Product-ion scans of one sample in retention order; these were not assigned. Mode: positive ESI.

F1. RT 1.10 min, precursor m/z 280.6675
|m/z|intensité|
|---|---|
|148.016|7|
|148.987|4|
|153.080|14|
|180.030|100|
|181.036|9|
|182.045|11|
|205.002|6|
|208.148|11|
|245.187|7|
|261.122|4|
|263.184|11|

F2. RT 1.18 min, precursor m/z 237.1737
|m/z|intensité|
|---|---|
|108.038|5|
|118.042|100|
|150.007|5|
|176.069|5|
|177.063|11|
|194.997|17|

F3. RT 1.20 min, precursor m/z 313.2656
|m/z|intensité|
|---|---|
|109.145|82|
|126.999|18|
|127.150|15|
|135.142|24|
|136.178|18|
|137.099|52|
|149.179|31|
|167.213|20|
|180.053|20|
|183.975|19|
|187.125|41|
|189.139|22|
|219.093|32|
|220.085|44|
|228.120|17|
|234.053|21|
|237.208|62|
|239.084|20|
|243.240|22|
|248.834|14|
|249.170|39|
|253.036|34|
|257.151|43|
|258.175|26|
|278.055|19|
|279.197|16|
|283.147|19|
|285.023|22|
|293.266|39|
|293.711|29|
|294.035|30|
|295.137|100|
|296.038|37|
|296.310|95|
|297.129|47|
|300.959|16|

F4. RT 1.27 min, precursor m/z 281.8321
|m/z|intensité|
|---|---|
|135.118|5|
|148.083|6|
|149.153|10|
|153.005|7|
|163.208|6|
|180.060|100|
|181.053|13|
|182.085|10|
|230.059|4|
|247.206|32|
|248.112|6|
|261.929|6|
|263.188|11|
|265.186|27|

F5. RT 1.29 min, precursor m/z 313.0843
|m/z|intensité|
|---|---|
|113.054|20|
|145.115|17|
|149.047|44|
|151.134|15|
|171.049|23|
|197.068|17|
|205.959|20|
|207.113|18|
|212.065|20|
|219.239|27|
|221.191|26|
|224.834|24|
|237.138|41|
|238.211|37|
|245.866|19|
|246.928|19|
|248.021|15|
|251.240|22|
|254.001|19|
|257.259|77|
|267.091|43|
|268.993|41|
|275.303|15|
|276.952|17|
|278.113|27|
|280.064|17|
|281.209|15|
|284.932|16|
|293.244|25|
|294.174|65|
|295.049|100|
|296.117|65|
|296.333|19|
|296.930|22|
|308.774|15|
|310.303|20|

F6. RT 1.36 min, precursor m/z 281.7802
|m/z|intensité|
|---|---|
|109.130|4|
|147.999|5|
|153.067|7|
|180.033|100|
|181.074|10|
|182.083|11|
|245.170|6|
|247.200|25|
|248.152|4|
|252.205|5|
|262.064|4|
|263.103|12|
|265.182|18|

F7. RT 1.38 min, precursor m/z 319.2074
|m/z|intensité|
|---|---|
|105.022|8|
|150.960|12|
|156.105|15|
|159.178|9|
|161.968|12|
|181.002|26|
|187.077|18|
|190.012|11|
|190.988|7|
|192.053|8|
|195.928|10|
|203.177|8|
|204.053|10|
|205.955|10|
|230.982|49|
|231.195|14|
|233.058|12|
|247.834|11|
|249.002|10|
|255.213|7|
|257.135|16|
|260.127|13|
|261.137|7|
|265.093|12|
|267.024|17|
|269.241|6|
|274.986|7|
|276.831|9|
|283.095|98|
|284.151|11|
|290.098|16|
|296.856|7|
|299.253|71|
|300.137|38|
|301.152|100|
|302.260|13|

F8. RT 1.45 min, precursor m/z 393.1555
|m/z|intensité|
|---|---|
|113.106|11|
|145.117|13|
|148.975|84|
|167.020|45|
|195.188|12|
|199.097|14|
|211.016|12|
|211.194|19|
|225.036|15|
|239.163|12|
|245.120|15|
|249.181|14|
|251.282|13|
|267.112|41|
|268.164|100|
|269.183|57|
|279.021|56|
|280.158|13|
|291.111|27|
|295.173|18|
|300.137|12|
|321.249|21|
|331.122|12|
|332.069|17|
|334.052|21|
|335.251|26|
|351.111|29|
|361.961|13|
|363.229|12|
|370.891|15|
|374.099|22|
|375.102|39|
|376.279|63|
|377.227|47|
|379.262|12|
|391.362|12|

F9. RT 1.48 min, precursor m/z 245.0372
|m/z|intensité|
|---|---|
|107.116|7|
|108.959|10|
|112.991|6|
|114.990|4|
|120.029|100|
|121.021|5|
|135.054|39|
|147.053|6|
|149.114|12|
|157.153|16|
|160.042|7|
|161.120|6|
|167.133|5|
|170.057|18|
|172.209|14|
|179.991|6|
|180.897|6|
|185.156|26|
|189.024|15|
|199.091|43|
|203.853|14|
|207.149|9|
|215.040|13|
|216.842|14|
|217.156|20|
|219.977|5|
|221.900|11|
|223.240|9|
|225.046|26|
|225.185|4|
|226.055|38|
|227.197|19|
|228.834|14|

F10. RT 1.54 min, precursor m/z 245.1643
|m/z|intensité|
|---|---|
|116.088|26|
|117.084|17|
|118.053|20|
|120.091|100|
|121.053|17|
|129.147|20|
|131.098|22|
|134.962|23|
|135.178|20|
|149.094|24|
|159.046|28|
|165.117|18|
|169.056|24|
|170.113|13|
|170.928|24|
|176.147|20|
|177.085|15|
|185.140|49|
|186.086|29|
|188.043|14|
|189.113|17|
|199.132|99|
|199.923|24|
|200.123|14|
|201.168|18|
|203.835|18|
|208.892|17|
|212.083|19|
|213.022|14|
|217.134|88|
|222.117|14|
|224.086|15|
|225.032|52|
|226.042|15|
|227.048|60|
|228.198|33|

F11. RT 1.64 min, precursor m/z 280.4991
|m/z|intensité|
|---|---|
|121.122|7|
|148.002|6|
|149.003|8|
|150.004|5|
|153.012|10|
|177.100|4|
|180.037|100|
|182.043|10|
|245.259|6|
|248.090|4|
|249.087|5|
|261.120|10|
|262.175|10|
|263.164|8|

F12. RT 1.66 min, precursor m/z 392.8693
|m/z|intensité|
|---|---|
|148.998|78|
|150.007|19|
|167.016|8|
|173.059|12|
|195.192|9|
|198.973|13|
|210.171|8|
|241.029|8|
|251.121|54|
|260.891|14|
|265.151|22|
|266.232|12|
|267.118|29|
|268.111|100|
|269.170|26|
|279.018|36|
|283.195|12|
|314.201|11|
|322.297|8|
|331.284|8|
|334.056|12|
|335.211|12|
|345.803|8|
|348.235|10|
|352.090|8|
|356.944|8|
|365.361|8|
|369.060|8|
|373.258|8|
|374.027|12|
|374.254|10|
|375.112|15|
|375.390|11|
|376.015|25|
|376.250|38|
|377.305|20|

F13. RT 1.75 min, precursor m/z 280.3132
|m/z|intensité|
|---|---|
|123.123|4|
|137.089|6|
|153.092|6|
|180.040|100|
|182.066|16|
|219.081|4|
|245.239|4|
|261.112|14|
|263.216|8|

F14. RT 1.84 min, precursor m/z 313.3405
|m/z|intensité|
|---|---|
|109.119|60|
|123.134|73|
|125.138|43|
|140.928|16|
|149.013|41|
|151.055|18|
|156.866|26|
|179.899|15|
|184.991|15|
|191.210|25|
|203.139|36|
|208.116|21|
|211.053|22|
|237.198|33|
|239.130|28|
|250.053|26|
|257.189|49|
|258.241|28|
|269.152|17|
|270.053|17|
|276.952|32|
|278.022|18|
|278.880|16|
|282.229|37|
|283.962|23|
|285.272|25|
|292.180|16|
|293.225|41|
|294.046|62|
|294.821|28|
|295.175|79|
|296.018|54|
|296.263|100|
|296.922|19|
|297.208|74|
|310.119|23|

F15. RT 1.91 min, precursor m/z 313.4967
|m/z|intensité|
|---|---|
|109.129|90|
|112.109|13|
|113.017|12|
|127.960|19|
|135.053|13|
|145.098|17|
|146.052|17|
|149.037|19|
|155.184|24|
|163.178|17|
|189.116|16|
|200.084|19|
|226.053|14|
|237.213|15|
|238.271|15|
|239.149|33|
|245.178|24|
|252.049|12|
|252.264|32|
|253.130|20|
|256.313|15|
|257.188|67|
|268.153|28|
|268.990|23|
|277.112|16|
|281.964|14|
|283.857|43|
|293.116|30|
|294.181|30|
|295.088|78|
|296.098|84|
|296.362|14|
|297.132|100|
|298.865|17|

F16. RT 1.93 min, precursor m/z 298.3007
|m/z|intensité|
|---|---|
|180.051|49|
|181.040|5|
|182.080|5|
|185.964|4|
|279.339|10|
|280.059|100|
|281.032|8|

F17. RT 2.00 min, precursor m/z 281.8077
|m/z|intensité|
|---|---|
|137.135|5|
|153.085|7|
|180.014|100|
|181.132|10|
|182.046|18|
|245.191|6|
|247.222|29|
|252.065|4|
|263.098|12|
|265.201|27|

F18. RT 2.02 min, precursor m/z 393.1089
|m/z|intensité|
|---|---|
|113.090|14|
|149.032|78|
|150.022|10|
|159.052|10|
|199.004|15|
|211.100|12|
|227.119|12|
|251.112|66|
|260.749|25|
|266.203|11|
|267.126|13|
|268.170|100|
|269.166|49|
|277.989|13|
|278.692|26|
|279.103|50|
|280.136|10|
|293.193|11|
|309.141|10|
|334.004|14|
|335.249|11|
|339.928|13|
|347.115|16|
|348.091|11|
|351.062|10|
|357.111|10|
|364.048|11|
|367.020|14|
|371.966|11|
|373.089|26|
|373.712|10|
|375.214|31|
|376.027|10|
|376.259|81|
|377.216|73|
|393.104|12|

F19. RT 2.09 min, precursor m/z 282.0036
|m/z|intensité|
|---|---|
|121.132|5|
|135.178|5|
|148.102|5|
|149.078|6|
|153.054|6|
|163.045|4|
|180.015|100|
|181.051|9|
|182.085|5|
|184.206|5|
|245.171|5|
|247.214|23|
|252.213|4|
|263.154|9|
|265.206|22|

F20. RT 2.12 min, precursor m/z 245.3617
|m/z|intensité|
|---|---|
|107.085|12|
|110.146|10|
|116.053|13|
|119.906|32|
|120.141|40|
|121.081|16|
|130.059|23|
|135.013|31|
|136.049|27|
|145.164|38|
|146.022|24|
|148.959|14|
|159.162|30|
|161.115|10|
|162.990|10|
|165.007|12|
|169.085|15|
|173.077|12|
|175.173|40|
|182.084|9|
|184.991|12|
|186.970|39|
|187.146|19|
|197.115|14|
|199.133|79|
|201.021|18|
|203.116|10|
|205.992|13|
|207.116|11|
|209.051|53|
|217.117|100|
|221.892|26|
|224.037|17|
|225.101|37|
|227.056|66|
|227.973|19|

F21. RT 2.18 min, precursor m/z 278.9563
|m/z|intensité|
|---|---|
|114.131|13|
|129.111|19|
|131.012|16|
|137.143|58|
|141.897|22|
|149.034|21|
|151.030|14|
|162.063|15|
|169.084|15|
|173.014|17|
|180.098|37|
|191.106|33|
|193.024|15|
|197.107|23|
|201.089|25|
|207.090|51|
|208.119|18|
|209.169|18|
|216.147|20|
|217.209|20|
|219.101|21|
|221.076|21|
|224.022|15|
|231.012|17|
|232.070|22|
|234.027|15|
|238.023|13|
|241.191|45|
|243.140|50|
|248.031|41|
|249.057|23|
|250.785|22|
|259.023|27|
|259.936|37|
|261.087|100|
|276.842|26|

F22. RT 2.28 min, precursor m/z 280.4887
|m/z|intensité|
|---|---|
|120.064|6|
|137.065|8|
|147.997|7|
|153.028|10|
|160.065|4|
|174.148|4|
|178.028|6|
|180.042|100|
|181.036|9|
|182.037|14|
|208.121|4|
|244.083|4|
|245.192|7|
|248.058|5|
|249.146|5|
|252.140|8|
|261.188|5|
|262.014|11|
|263.167|13|

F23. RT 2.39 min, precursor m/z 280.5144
|m/z|intensité|
|---|---|
|153.024|11|
|160.077|4|
|178.035|6|
|180.011|100|
|181.034|6|
|182.052|7|
|245.059|5|
|252.083|5|
|261.123|10|
|262.099|14|
|263.205|11|

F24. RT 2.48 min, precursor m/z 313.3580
|m/z|intensité|
|---|---|
|109.101|82|
|111.034|49|
|119.115|25|
|130.053|29|
|137.135|41|
|143.084|26|
|146.990|80|
|152.079|22|
|163.094|39|
|170.102|34|
|179.084|27|
|204.984|53|
|207.897|21|
|219.170|51|
|227.147|34|
|228.084|32|
|235.022|48|
|239.071|58|
|243.085|32|
|252.834|22|
|253.076|28|
|257.215|100|
|258.303|25|
|267.115|31|
|276.022|25|
|277.106|45|
|283.899|35|
|291.307|26|
|294.052|38|
|295.138|43|
|295.358|73|
|295.883|85|
|296.166|27|
|297.144|95|
|298.080|65|
|310.880|24|

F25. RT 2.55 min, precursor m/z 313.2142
|m/z|intensité|
|---|---|
|123.116|38|
|135.153|38|
|137.150|37|
|146.993|31|
|156.022|28|
|175.065|34|
|176.897|26|
|183.070|40|
|197.073|42|
|205.069|39|
|227.152|34|
|228.147|37|
|233.144|36|
|237.132|58|
|251.103|26|
|252.084|49|
|253.182|42|
|257.284|35|
|257.866|29|
|267.073|40|
|275.026|43|
|277.200|47|
|279.233|87|
|281.053|25|
|281.306|47|
|288.990|28|
|290.928|25|
|293.133|56|
|293.983|93|
|294.779|49|
|295.089|86|
|295.250|28|
|296.106|49|
|296.333|100|
|297.110|49|
|309.709|31|

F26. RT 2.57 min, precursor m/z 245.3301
|m/z|intensité|
|---|---|
|124.928|9|
|130.957|23|
|134.053|24|
|135.091|40|
|150.084|22|
|150.958|10|
|157.178|10|
|159.076|27|
|164.960|36|
|166.053|11|
|172.086|11|
|175.116|17|
|177.022|12|
|185.073|53|
|186.214|32|
|186.865|12|
|187.121|12|
|189.100|22|
|199.149|45|
|200.057|65|
|205.021|10|
|208.833|11|
|209.142|38|
|215.133|41|
|216.053|17|
|216.779|18|
|217.080|78|
|218.116|14|
|218.866|18|
|221.781|12|
|221.957|21|
|225.142|14|
|226.006|38|
|226.195|12|
|227.022|100|
|228.143|21|

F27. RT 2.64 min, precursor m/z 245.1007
|m/z|intensité|
|---|---|
|103.084|18|
|105.124|24|
|106.866|9|
|111.084|8|
|120.100|88|
|131.022|10|
|134.967|51|
|136.045|21|
|138.147|9|
|142.053|12|
|144.079|22|
|155.052|8|
|156.022|16|
|159.865|8|
|161.177|19|
|172.147|7|
|173.092|36|
|175.006|9|
|181.083|11|
|184.070|7|
|184.969|36|
|186.983|23|
|189.094|42|
|197.053|11|
|199.146|78|
|201.021|11|
|202.021|13|
|203.866|12|
|209.077|24|
|215.122|51|
|217.106|100|
|220.975|11|
|221.868|13|
|225.059|53|
|226.066|35|
|227.106|30|

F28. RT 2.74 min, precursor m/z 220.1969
|m/z|intensité|
|---|---|
|102.112|9|
|119.075|5|
|122.084|5|
|130.928|5|
|139.991|4|
|154.959|7|
|158.991|19|
|161.104|100|
|171.209|7|
|173.928|5|
|175.116|6|
|176.959|6|
|182.959|10|
|189.990|13|
|199.053|5|
|200.976|56|
|202.085|100|
|203.022|6|

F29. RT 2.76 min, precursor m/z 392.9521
|m/z|intensité|
|---|---|
|121.024|19|
|145.042|11|
|149.009|93|
|157.060|14|
|167.003|19|
|183.181|12|
|211.121|26|
|225.100|12|
|229.174|13|
|235.204|23|
|249.047|15|
|251.044|24|
|252.095|11|
|266.117|35|
|267.084|38|
|268.135|100|
|269.164|55|
|279.034|81|
|280.134|17|
|303.147|19|
|319.012|12|
|323.262|16|
|330.154|14|
|333.317|12|
|333.861|12|
|334.039|14|
|335.286|26|
|364.197|16|
|364.944|14|
|373.157|17|
|374.963|16|
|375.253|50|
|376.325|43|
|377.326|32|
|379.390|12|
|388.123|14|

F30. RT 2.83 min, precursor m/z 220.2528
|m/z|intensité|
|---|---|
|107.022|15|
|135.022|17|
|139.147|5|
|150.896|6|
|155.053|11|
|158.053|26|
|159.021|15|
|161.147|65|
|161.959|11|
|172.022|13|
|177.958|4|
|185.052|8|
|185.991|10|
|190.147|14|
|191.084|17|
|191.990|9|
|195.803|7|
|200.133|25|
|200.946|100|
|202.114|32|
|202.978|24|
|203.120|8|
|204.021|9|
|217.772|4|

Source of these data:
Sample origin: Fungi
MS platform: amaZon X
Preparation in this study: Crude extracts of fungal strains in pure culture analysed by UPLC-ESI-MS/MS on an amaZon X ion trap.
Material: crude extract of pure fungal culture
Method: UPLC-ESI-MS/MS, amaZon X
Setting: root endosphere isolate
Title: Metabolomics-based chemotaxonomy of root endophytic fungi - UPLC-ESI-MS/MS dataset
